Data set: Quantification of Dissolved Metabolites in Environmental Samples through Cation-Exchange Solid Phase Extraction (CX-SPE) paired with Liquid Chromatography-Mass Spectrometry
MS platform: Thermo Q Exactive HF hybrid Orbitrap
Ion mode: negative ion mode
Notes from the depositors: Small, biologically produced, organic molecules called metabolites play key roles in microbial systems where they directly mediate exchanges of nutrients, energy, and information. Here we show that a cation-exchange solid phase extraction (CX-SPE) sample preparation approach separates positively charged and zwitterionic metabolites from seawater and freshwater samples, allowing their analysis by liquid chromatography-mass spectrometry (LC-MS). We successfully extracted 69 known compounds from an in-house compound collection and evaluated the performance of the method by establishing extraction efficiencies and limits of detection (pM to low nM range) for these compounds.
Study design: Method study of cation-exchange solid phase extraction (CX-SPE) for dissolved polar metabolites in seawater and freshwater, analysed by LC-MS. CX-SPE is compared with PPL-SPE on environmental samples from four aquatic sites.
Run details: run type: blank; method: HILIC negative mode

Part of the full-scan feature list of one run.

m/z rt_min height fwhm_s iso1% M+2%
500.772 15.04 3.8e4 6 - -
114.994 15.06 1.4e5 12 - -
190.965 15.06 9.7e4 9 - -
61.027 15.06 6.1e4 14 - -
94.004 15.06 5.0e4 9 - -
210.992 15.06 4.2e4 11 - -
217.976 15.09 4.4e4 11 - -
174.908 15.09 3.8e4 19 - -
216.981 15.10 1.3e5 17 - -
300.866 15.10 8.6e4 16 - -
235.954 15.10 6.7e4 15 - -
366.838 15.10 5.5e4 13 - -
157.011 15.12 5.2e4 21 - -
240.881 15.12 4.3e4 7 - -
172.070 15.14 4.3e4 16 - -
208.934 15.15 1.3e5 50 - -
243.100 15.17 4.6e4 18 - -
330.871 15.19 1.0e5 31 - -
264.899 15.21 1.5e5 76 - -
114.935 15.21 8.2e4 6 - -
224.906 15.22 2.3e5 76 - -
436.836 15.22 5.1e4 28 - -
195.051 15.22 4.5e4 19 - -
194.940 15.22 4.2e4 22 - -
61.116 15.24 1.3e5 5 - -
232.925 15.24 1.3e5 57 - -
174.954 15.24 9.6e4 80 - -
132.867 15.24 7.0e4 45 - -
134.864 15.24 6.2e4 29 - -
210.932 15.24 5.8e4 39 - -
136.862 15.24 3.8e4 18 - -
95.975 15.24 3.7e4 37 - -
122.035 15.29 2.7e5 16 - -
114.935 15.34 9.4e4 16 - -
146.035 15.39 1.3e5 15 - -
243.992 15.39 8.9e4 16 - -
104.024 15.39 7.1e4 12 - -
137.046 15.39 6.3e4 9 - -
94.040 15.39 5.0e4 23 - -
148.062 15.39 4.8e4 16 - -
143.035 15.39 4.4e4 13 - -
149.054 15.39 4.4e4 25 - -
255.100 15.39 4.4e4 68 - -
149.035 15.39 4.0e4 15 - -
207.088 15.39 4.0e4 8 - -
90.009 15.40 2.4e5 6 - -
119.024 15.40 1.3e5 6 - -
173.083 15.40 1.3e5 5 - -
190.073 15.40 1.2e5 10 - -
139.006 15.40 7.9e4 12 - -
133.059 15.40 7.2e4 10 - -
176.046 15.40 5.6e4 8 - -
230.105 15.40 5.2e4 35 - -
117.045 15.40 4.7e4 7 - -
93.045 15.40 4.2e4 13 - -
176.057 15.40 4.0e4 8 - -
188.094 15.40 3.8e4 30 - -
239.105 15.42 6.1e4 7 - -
227.104 15.42 4.9e4 10 - -
173.957 15.43 1.3e5 74 - -
286.913 15.45 5.8e4 7 - -
150.970 15.45 4.9e4 11 - -
61.017 15.47 9.1e4 18 - -
370.864 15.47 6.1e4 63 - -
155.036 15.48 3.8e4 76 - -
61.027 15.52 5.8e4 20 - -
114.935 15.53 8.8e4 5 - -
139.006 15.53 8.7e4 52 - -
146.965 15.53 4.3e4 44 - -
61.001 15.55 3.3e5 9 - -
61.116 15.55 1.3e5 10 - -
350.870 15.55 3.7e4 70 - -
61.027 15.57 5.9e4 20 - -
189.040 15.58 9.9e4 14 - -
101.023 15.58 7.7e4 5 - -
125.899 15.58 6.7e4 29 - -
82.960 15.58 3.7e4 20 - -
173.009 15.63 4.8e4 12 - -
155.946 15.65 7.0e4 52 - -
164.065 15.66 4.2e4 12 - -
125.899 15.68 5.6e4 7 - -
114.935 15.70 9.5e4 6 - -
212.019 15.70 7.0e4 46 - -
339.201 15.70 3.9e4 45 - -
158.016 15.70 3.7e4 55 - -
61.002 15.71 2.5e5 5 - -
61.116 15.71 1.3e5 13 - -
195.992 15.71 8.9e4 10 - -
207.088 15.73 4.8e4 38 - -
76.987 15.76 8.6e4 22 - -
125.899 15.76 5.8e4 34 - -
61.027 15.76 5.0e4 12 - -
182.047 15.76 3.8e4 8 - -
160.892 15.78 1.2e5 19 - -
101.023 15.78 8.7e4 32 - -
175.024 15.79 1.8e5 13 - -
61.017 15.79 9.6e4 16 - -
318.849 15.79 4.4e4 17 - -
61.009 15.79 3.8e4 24 - -
126.904 15.81 4.1e4 14 - -
237.871 15.83 9.9e4 16 - -
238.870 15.83 9.4e4 19 - -
159.893 15.83 8.9e4 23 - -
164.895 15.83 7.4e4 22 - -
61.027 15.83 5.1e4 10 - -
139.937 15.83 4.0e4 70 - -
149.054 15.83 4.0e4 29 - -
240.871 15.84 1.3e5 19 - -
156.894 15.84 1.1e5 19 - -
234.872 15.84 8.5e4 16 - -
161.893 15.84 8.1e4 13 - -
239.872 15.84 5.8e4 15 - -
242.873 15.86 5.8e4 20 - -
236.870 15.86 5.7e4 25 - -
158.892 15.86 5.7e4 25 - -
61.002 15.88 1.5e5 12 - -
162.893 15.88 1.5e5 21 - -
250.037 15.88 3.9e4 50 - -
107.024 15.89 2.7e5 21 - -
161.046 15.89 1.4e5 10 - -
69.008 15.89 1.1e5 11 - -
76.003 15.89 9.0e4 25 - -
160.062 15.89 8.9e4 11 - -
94.004 15.89 7.5e4 27 - -
164.082 15.89 7.0e4 27 - -
104.024 15.89 6.4e4 11 - -
115.014 15.89 4.6e4 29 - -
172.051 15.89 4.4e4 26 - -
141.030 15.89 4.4e4 32 - -
97.003 15.89 4.4e4 16 - -
185.046 15.89 4.3e4 13 - -
242.105 15.89 4.2e4 37 - -
220.084 15.89 4.2e4 10 - -
132.039 15.89 4.1e4 20 - -
156.041 15.89 4.0e4 9 - -
137.054 15.89 4.0e4 29 - -
93.045 15.89 3.8e4 23 - -
117.020 15.91 6.2e4 20 - -
124.001 15.91 3.9e4 65 - -
137.940 15.94 2.5e5 83 - -
169.051 15.94 7.0e4 10 - -
212.132 15.94 6.8e4 36 - -
229.084 15.94 5.4e4 17 - -
117.045 15.94 5.4e4 32 - -
170.046 15.94 4.0e4 15 - -
219.088 15.94 3.9e4 24 - -
135.038 15.94 3.8e4 14 - -
377.983 15.94 3.7e4 84 - -
200.986 15.96 7.1e4 10 - -
109.941 15.98 7.0e4 37 - -
182.047 15.98 3.8e4 12 - -
190.062 15.99 3.8e4 13 - -
116.982 16.04 5.3e4 20 - -
241.085 16.04 5.1e4 9 - -
199.073 16.04 4.9e4 8 - -
177.041 16.04 4.6e4 44 - -
172.070 16.04 3.8e4 17 - -
153.030 16.04 3.8e4 8 - -
157.086 16.06 4.1e4 14 - -
272.019 16.07 4.9e4 57 - -
61.116 16.19 1.2e5 17 - -
196.903 16.21 5.8e4 21 - -
94.004 16.21 5.5e4 5 - -
61.009 16.21 4.5e4 17 - -
273.884 16.21 3.9e4 20 - -
212.016 16.22 6.0e4 29 - -
134.894 16.24 2.4e5 25 - -
272.884 16.24 1.5e5 22 - -
136.891 16.24 7.6e4 21 - -
199.073 16.24 3.7e4 5 - -
117.928 16.25 2.4e5 25 - -
195.906 16.25 1.9e5 23 11 -
161.009 16.25 1.2e5 14 - -
110.939 16.25 7.0e4 50 - -
61.017 16.25 6.7e4 5 - -
61.036 16.25 4.7e4 38 - -
147.056 16.25 4.2e4 61 - -
99.925 16.27 2.9e5 6 - -
143.915 16.27 1.2e5 14 - -
192.911 16.27 6.8e4 22 - -
114.933 16.29 1.2e5 23 - -
61.116 16.37 1.3e5 9 - -
178.903 16.37 3.7e4 13 - -
118.926 16.39 7.4e4 18 - -
141.000 16.40 1.5e5 52 - -
61.002 16.42 2.3e5 9 - -
227.098 16.45 5.0e4 13 - -
61.036 16.45 4.5e4 14 - -
218.068 16.47 4.0e4 18 - -
61.009 16.50 4.4e4 18 - -
255.100 16.50 4.2e4 24 - -
125.071 16.50 3.9e4 47 - -
61.027 16.52 6.6e4 18 - -
227.103 16.52 4.8e4 81 - -
176.057 16.53 4.3e4 16 - -
162.030 16.53 4.3e4 9 - -
136.942 16.57 1.3e5 47 - -
61.017 16.57 1.0e5 7 - -
110.043 16.57 8.9e4 23 - -
212.878 16.57 5.7e4 45 - -
61.006 16.57 4.4e4 20 - -
124.051 16.58 2.4e5 27 - -
161.046 16.58 1.4e5 17 - -
138.030 16.58 8.9e4 36 - -
191.057 16.58 8.7e4 14 - -
146.055 16.58 8.5e4 4 - -
104.024 16.58 7.5e4 24 - -
76.003 16.58 7.4e4 20 - -
61.027 16.58 6.2e4 9 - -
239.140 16.58 5.4e4 20 - -
149.035 16.58 4.7e4 15 - -
181.976 16.58 4.4e4 12 - -
110.071 16.58 4.3e4 24 - -
115.050 16.58 4.2e4 38 - -
93.045 16.58 3.8e4 10 - -
100.039 16.60 1.1e5 146 - -
110.939 16.60 8.4e4 27 - -
241.085 16.60 3.8e4 23 - -
157.011 16.62 5.1e4 12 - -
127.039 16.62 3.7e4 21 - -
61.116 16.63 1.4e5 16 - -
61.004 16.65 5.2e4 28 - -
157.086 16.70 4.4e4 49 - -
94.040 16.70 4.2e4 34 - -
114.935 16.71 9.2e4 125 - -
191.019 16.78 1.4e5 256 - -
227.098 16.78 4.9e4 35 - -
122.035 16.85 3.2e5 12 11 -
131.993 16.85 1.0e5 13 - -
220.936 16.85 6.0e4 20 - -
188.093 16.85 4.6e4 30 - -
178.934 16.85 3.8e4 87 - -
258.922 16.86 8.4e4 67 - -
61.001 16.88 3.1e5 14 - -
183.988 16.88 1.2e5 11 - -
426.861 16.88 4.0e4 77 - -
260.929 16.89 4.8e4 27 - -
99.044 16.91 3.8e4 39 - -
61.027 16.94 5.9e4 10 - -
197.958 16.96 4.5e4 22 - -
124.051 16.99 2.7e5 30 - -
113.035 16.99 1.2e5 57 - -
135.055 16.99 1.1e5 15 - -
199.062 16.99 7.8e4 6 - -
159.030 16.99 6.7e4 13 - -
229.084 16.99 6.0e4 20 - -
188.094 16.99 5.6e4 7 - -
211.074 16.99 5.4e4 26 - -
119.035 16.99 5.3e4 28 - -
123.030 16.99 5.2e4 14 - -
187.098 16.99 4.7e4 23 - -
224.094 16.99 4.6e4 30 - -
135.038 16.99 4.5e4 24 - -
149.035 16.99 4.5e4 25 - -
170.047 16.99 4.2e4 9 - -
158.993 17.01 2.6e5 10 - -
89.013 17.01 1.3e5 12 - -
158.046 17.01 1.0e5 16 - -
76.987 17.01 9.8e4 6 - -
115.003 17.01 7.9e4 18 - -
212.017 17.01 7.1e4 32 - -
169.051 17.01 6.7e4 6 - -
185.046 17.01 5.9e4 12 - -
199.073 17.01 5.5e4 16 - -
158.016 17.01 4.4e4 38 - -
195.067 17.01 3.7e4 7 - -
157.011 17.03 6.8e4 32 - -
110.043 17.04 8.4e4 13 - -
138.019 17.06 8.1e4 261 - -
182.047 17.06 3.9e4 22 - -
319.900 17.08 3.8e4 8 - -
61.116 17.11 1.7e5 29 - -
158.055 17.11 3.8e4 16 - -
108.044 17.12 3.7e4 30 - -
140.046 17.14 8.0e4 21 - -
212.134 17.14 6.4e4 16 - -
215.010 17.14 4.8e4 54 - -
178.903 17.16 5.0e4 16 - -
87.044 17.17 1.7e5 323 - -
117.928 17.19 3.3e5 8 10 -
99.925 17.19 1.6e5 17 - -
272.884 17.19 1.5e5 13 19 -
114.933 17.19 1.4e5 15 - -
118.926 17.19 1.0e5 7 - -
192.911 17.19 8.4e4 13 - -
138.910 17.19 3.8e4 13 - -
244.875 17.19 3.8e4 11 - -
82.960 17.19 3.8e4 34 - -
195.906 17.21 2.0e5 15 - -
61.027 17.21 6.6e4 19 - -
136.891 17.22 1.3e5 11 - -
244.084 17.22 4.2e4 21 - -
156.041 17.22 4.2e4 34 - -
61.017 17.24 7.6e4 14 - -
196.903 17.24 6.4e4 13 - -
227.097 17.26 5.2e4 15 - -
436.835 17.26 4.4e4 41 - -
61.010 17.26 4.0e4 23 - -
135.894 17.26 4.0e4 15 - -
61.017 17.27 9.1e4 7 - -
108.032 17.27 3.8e4 13 - -
99.044 17.29 3.8e4 22 - -
100.039 17.35 1.1e5 18 - -
212.132 17.35 6.7e4 55 - -
141.066 17.37 4.9e4 14 - -
61.002 17.39 1.8e5 9 - -
239.140 17.39 4.6e4 6 - -
61.027 17.40 5.2e4 9 - -
195.051 17.42 3.7e4 15 - -
209.009 17.47 1.0e5 12 - -
61.116 17.49 1.3e5 7 - -
360.889 17.49 5.9e4 64 - -
116.034 17.49 4.4e4 139 - -
61.010 17.52 4.0e4 8 - -
320.896 17.55 8.7e4 43 - -
298.914 17.55 6.2e4 81 - -
198.954 17.57 1.1e5 188 - -
227.100 17.57 5.8e4 23 - -
79.956 17.57 4.3e4 42 - -
61.036 17.58 5.1e4 84 - -
125.899 17.62 5.9e4 33 - -
116.934 17.62 4.6e4 37 - -
138.987 17.63 5.7e4 53 - -
112.936 17.63 4.0e4 10 - -
197.958 17.63 3.9e4 47 - -
117.020 17.65 7.5e4 5 - -
115.029 17.65 6.6e4 5 - -
143.035 17.65 5.8e4 22 - -
240.089 17.65 5.1e4 34 - -
182.047 17.65 4.9e4 18 - -
144.019 17.65 4.0e4 15 - -
190.062 17.65 3.9e4 93 - -
182.057 17.65 3.7e4 6 - -
96.044 17.68 3.9e4 47 - -
230.068 17.68 3.8e4 46 - -
212.020 17.70 5.3e4 21 - -
282.911 17.70 4.0e4 24 - -
137.054 17.72 4.4e4 22 - -
129.030 17.75 9.9e4 239 - -
124.001 17.75 4.3e4 60 - -
214.081 17.80 2.5e5 6 - -
61.027 17.80 6.1e4 11 - -
141.000 17.81 1.3e5 38 - -
92.049 17.85 1.8e5 563 - -
77.968 17.86 8.1e4 254 - -
118.941 17.88 3.2e5 250 - -
61.002 17.88 1.3e5 6 - -
227.102 17.90 4.8e4 24 - -
139.050 17.91 1.2e5 25 - -
76.003 17.91 8.5e4 23 - -
153.030 17.91 4.0e4 88 - -
141.000 17.93 1.4e5 23 - -
119.035 17.93 4.8e4 16 - -
108.032 17.93 4.6e4 27 - -
240.089 17.93 4.0e4 29 - -
196.062 17.95 6.8e4 17 - -
157.011 17.95 5.8e4 19 - -
132.039 17.95 4.5e4 15 - -
84.044 17.95 4.2e4 33 - -
218.105 17.95 4.1e4 9 - -
125.071 17.95 4.1e4 31 - -
164.035 17.95 3.7e4 21 - -
220.976 17.96 1.0e5 11 - -
132.867 18.01 7.6e4 40 - -
212.132 18.01 7.6e4 48 - -
61.027 18.01 7.5e4 12 - -
124.051 18.03 3.0e5 17 - -
116.928 18.03 2.6e5 135 - -
135.030 18.03 7.8e4 17 - -
159.030 18.03 7.3e4 16 - -
125.899 18.03 6.9e4 70 - -
232.084 18.03 5.7e4 28 - -
242.105 18.03 4.6e4 34 - -
188.094 18.03 4.6e4 13 - -
148.062 18.03 4.5e4 16 - -
160.070 18.03 4.2e4 24 - -
246.100 18.03 3.7e4 30 - -
227.104 18.03 3.7e4 19 - -
146.046 18.03 3.7e4 9 - -
225.089 18.05 1.0e5 17 - -
76.987 18.05 1.0e5 16 - -
162.030 18.05 6.0e4 17 - -
97.003 18.05 6.0e4 28 - -
220.084 18.05 4.8e4 29 - -
255.100 18.05 4.8e4 14 - -
164.057 18.05 4.3e4 27 - -
224.094 18.05 4.2e4 14 - -
257.116 18.05 4.2e4 11 - -
139.062 18.05 3.9e4 46 - -
197.083 18.05 3.8e4 14 - -
135.038 18.05 3.7e4 35 - -
119.048 18.05 3.7e4 24 - -
79.956 18.09 4.1e4 46 - -
61.027 18.11 6.4e4 18 - -
61.017 18.13 1.1e5 19 - -
114.935 18.13 8.9e4 10 - -
157.011 18.13 5.4e4 20 - -
114.935 18.18 6.8e4 7 - -
260.929 18.18 3.8e4 29 - -
180.041 18.19 4.2e4 35 - -
